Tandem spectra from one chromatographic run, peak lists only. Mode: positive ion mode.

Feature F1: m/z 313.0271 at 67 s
1) 313.0257=9999
2) 233.0691=5732
3) 251.0797=4780
4) 207.0535=767
5) 231.0534=329
6) 163.0272=255

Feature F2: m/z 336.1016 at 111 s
1) 336.1022=9999
2) 122.0597=4655
3) 319.0742=4167
4) 273.0688=1504
5) 275.0844=1434
6) 245.0738=931
7) 149.0706=655
8) 160.0752=551
9) 291.0790=536
10) 160.0424=494
11) 202.0641=456
12) 242.0596=429
13) 236.0488=404
14) 177.0656=338
15) 262.0826=232
16) 187.0532=205
17) 318.1356=169
18) 198.0686=165
19) 290.0977=143

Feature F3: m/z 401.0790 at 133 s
1) 401.0777=9999
2) 321.1212=9315
3) 322.1245=1081
4) 277.0951=687

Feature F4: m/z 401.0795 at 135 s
1) 401.0779=9999
2) 321.1213=9276
3) 322.1246=1130
4) 277.0953=657

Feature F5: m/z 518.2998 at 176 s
1) 175.0780=9999
2) 192.1046=4360
3) 115.0742=650
4) 195.0813=538
5) 211.9828=356

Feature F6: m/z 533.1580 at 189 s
1) 533.1555=9999
2) 453.1995=3125
3) 454.2029=362
4) 277.0954=200
5) 409.1739=200
6) 303.1107=102
7) 365.1473=101
8) 233.0691=95

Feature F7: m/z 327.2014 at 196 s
1) 115.0752=9999
2) 253.1568=9712
3) 168.0659=7622
4) 208.0292=7320
5) 182.8333=5512
6) 101.8519=5069
7) 157.9823=5066
8) 245.2039=4683
9) 93.0339=4650
10) 113.1039=4631
11) 57.0642=4509

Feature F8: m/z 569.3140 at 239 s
1) 569.3123=9999

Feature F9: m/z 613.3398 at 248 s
1) 613.3381=9999

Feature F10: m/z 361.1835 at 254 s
1) 361.1472=9999
2) 361.1807=8339

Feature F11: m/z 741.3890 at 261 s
1) 741.3849=9999

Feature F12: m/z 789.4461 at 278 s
1) 789.4415=9999
2) 789.5646=389
3) 789.6219=332

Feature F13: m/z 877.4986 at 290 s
1) 877.4937=9999
2) 184.1613=57

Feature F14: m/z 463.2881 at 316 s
1) 463.2917=9999
2) 463.2198=1229

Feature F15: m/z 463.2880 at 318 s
1) 463.2941=9999
2) 463.2415=2070

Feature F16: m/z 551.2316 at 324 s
1) 551.2278=9999
2) 167.0694=95
3) 209.0804=79

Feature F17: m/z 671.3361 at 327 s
1) 671.3330=9999
2) 670.3304=4484
3) 671.4732=271
4) 670.4695=132

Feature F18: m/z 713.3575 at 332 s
1) 713.3537=9999

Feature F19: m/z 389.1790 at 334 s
1) 389.2152=9999
2) 389.1753=8935
3) 389.2500=4040

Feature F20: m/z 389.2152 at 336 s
1) 389.2140=9999
2) 389.2512=4499
3) 389.1776=3535

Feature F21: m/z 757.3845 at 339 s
1) 757.3781=9999
2) 757.5449=300

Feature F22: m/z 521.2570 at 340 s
1) 521.1815=9999
2) 521.2552=5956
3) 520.1671=206
4) 520.2714=179

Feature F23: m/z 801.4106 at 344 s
1) 801.4036=9999

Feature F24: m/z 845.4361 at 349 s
1) 845.4290=9999

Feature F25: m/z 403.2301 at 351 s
1) 403.2339=9999
2) 331.2078=2102
3) 345.1872=522

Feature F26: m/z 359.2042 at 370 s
1) 359.2014=9999
2) 99.0436=68

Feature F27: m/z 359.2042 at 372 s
1) 359.2032=9999
2) 359.1687=1148

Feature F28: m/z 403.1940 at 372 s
1) 403.1913=9999
2) 403.2296=1045

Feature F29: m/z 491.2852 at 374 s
1) 479.9969=9999
2) 359.2005=5440

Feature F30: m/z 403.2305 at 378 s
1) 403.2332=9999
2) 403.1926=3906

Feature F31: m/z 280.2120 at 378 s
1) 260.0247=9999
2) 264.0214=6331
3) 236.0250=6047
4) 262.1804=5523
5) 143.0732=5503
6) 248.1638=4681
7) 278.0361=4572
8) 236.0778=4254
9) 220.0315=3374
10) 257.0386=3307
11) 236.1065=2921
12) 262.0884=2643
13) 212.0252=2503
14) 265.0490=2116
15) 274.2348=2005
16) 81.0430=1992
17) 184.0307=1908
18) 147.8313=1805
19) 114.8960=1781
20) 75.9864=1690
21) 89.0542=1675
22) 102.0176=1661

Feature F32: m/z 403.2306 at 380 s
1) 403.2327=9999
2) 403.1817=3862

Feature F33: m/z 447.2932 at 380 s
1) 447.2974=9999
2) 323.1060=59

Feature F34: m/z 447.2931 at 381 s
1) 447.2962=9999
2) 447.2073=3169

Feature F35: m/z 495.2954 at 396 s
1) 477.2514=9999
2) 479.9977=8687
3) 370.1644=7748
4) 84.0805=4933
5) 295.1687=4352
6) 293.7464=3541
7) 86.0080=3510
8) 420.1743=3457
9) 301.1502=3413
10) 476.5728=3332
11) 363.2298=3151
12) 82.9785=3088
13) 284.9400=3046
14) 213.9234=2965
15) 56.0549=2912
16) 431.3825=2843

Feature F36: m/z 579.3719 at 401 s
1) 579.3708=9999
2) 578.3589=1539

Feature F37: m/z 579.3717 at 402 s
1) 579.3701=9999
2) 455.2162=50

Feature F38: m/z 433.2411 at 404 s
1) 433.2326=9999
2) 433.2777=3982
3) 432.2706=282
4) 432.2161=142
5) 431.9984=82

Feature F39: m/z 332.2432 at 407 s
1) 332.0537=9999
2) 332.2215=9525
3) 332.1648=8075
4) 332.2586=5869
5) 331.0542=5302
6) 332.1055=5229
7) 331.1067=650

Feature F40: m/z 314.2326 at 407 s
1) 314.2318=9999
2) 314.0143=3864
3) 314.0983=1614
4) 313.0916=240

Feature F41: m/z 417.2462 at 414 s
1) 417.2468=9999
2) 417.2075=1592
3) 416.2804=147
4) 416.3518=89

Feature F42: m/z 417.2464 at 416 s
1) 417.2525=9999
2) 389.0867=116
3) 404.1096=114
4) 345.2239=98

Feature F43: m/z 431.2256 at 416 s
1) 431.2218=9999
2) 359.2031=4553

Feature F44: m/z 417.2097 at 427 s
1) 417.2046=9999
2) 417.2455=2198
3) 416.2800=73

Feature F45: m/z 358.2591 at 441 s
1) 358.2605=9999
2) 137.1320=3132
3) 155.1426=2881
4) 81.0694=1092
5) 95.0850=1000
6) 299.1846=738
7) 85.0279=438
8) 144.1019=300
9) 145.0491=294
10) 60.0803=255
11) 281.1747=121

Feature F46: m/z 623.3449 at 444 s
1) 291.1702=9999
2) 182.1172=8822
3) 180.1016=8299
4) 289.1537=8088
5) 373.2061=7826
6) 374.2077=6017
7) 372.2005=5723
8) 307.2009=4513
9) 498.2915=3997
10) 273.1606=3608
11) 208.0959=3350
12) 148.0751=2838
13) 497.2814=2009
14) 371.1954=1978
15) 166.0865=1782
16) 275.1754=1706
17) 333.1808=1677
18) 305.1866=1545
19) 301.1532=1349
20) 150.0914=1242
21) 181.1053=1164
22) 499.2990=1135

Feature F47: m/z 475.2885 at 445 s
1) 475.2928=9999
2) 371.2393=103

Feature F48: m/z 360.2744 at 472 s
1) 360.2761=9999
2) 116.0700=4001
3) 202.1067=799
4) 300.2520=592
5) 144.1014=399
6) 174.0757=356

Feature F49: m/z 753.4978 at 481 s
1) 753.4948=9999
2) 753.6143=340
3) 753.6631=339

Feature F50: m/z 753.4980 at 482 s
1) 753.4948=9999

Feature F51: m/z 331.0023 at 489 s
1) 313.2159=9999
2) 88.0753=6815
3) 99.0433=6379
4) 211.0445=6083
5) 259.7516=4436
6) 85.8730=4114
7) 201.1615=4062
8) 275.1397=4007
9) 287.8882=3929
10) 299.1626=3709
11) 100.0465=3704
12) 319.0457=3704
13) 229.2899=3527
14) 298.2150=3517
15) 107.0486=3475

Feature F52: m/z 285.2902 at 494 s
1) 240.2314=9999
2) 285.2884=9677

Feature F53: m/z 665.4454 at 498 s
1) 665.4453=9999

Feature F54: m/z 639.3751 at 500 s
1) 291.1695=9999
2) 208.0962=2790
3) 333.1798=2118
4) 301.1540=987
5) 166.0857=909
6) 351.1910=488
7) 305.1852=440
8) 319.1637=395
9) 307.2019=307

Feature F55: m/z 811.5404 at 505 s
1) 811.5367=9999
2) 811.6669=386
3) 811.7248=325

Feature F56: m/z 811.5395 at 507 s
1) 811.5355=9999
2) 811.7231=283

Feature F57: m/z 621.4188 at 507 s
1) 621.4160=9999
2) 606.8287=56

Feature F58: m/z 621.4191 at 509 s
1) 621.4150=9999
2) 496.2678=59

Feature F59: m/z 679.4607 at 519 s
1) 679.4581=9999

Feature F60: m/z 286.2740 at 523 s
1) 286.2731=9999
2) 118.0857=476

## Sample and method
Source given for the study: environmental samples
Mass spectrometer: LTQ Orbitrap Elite
Material: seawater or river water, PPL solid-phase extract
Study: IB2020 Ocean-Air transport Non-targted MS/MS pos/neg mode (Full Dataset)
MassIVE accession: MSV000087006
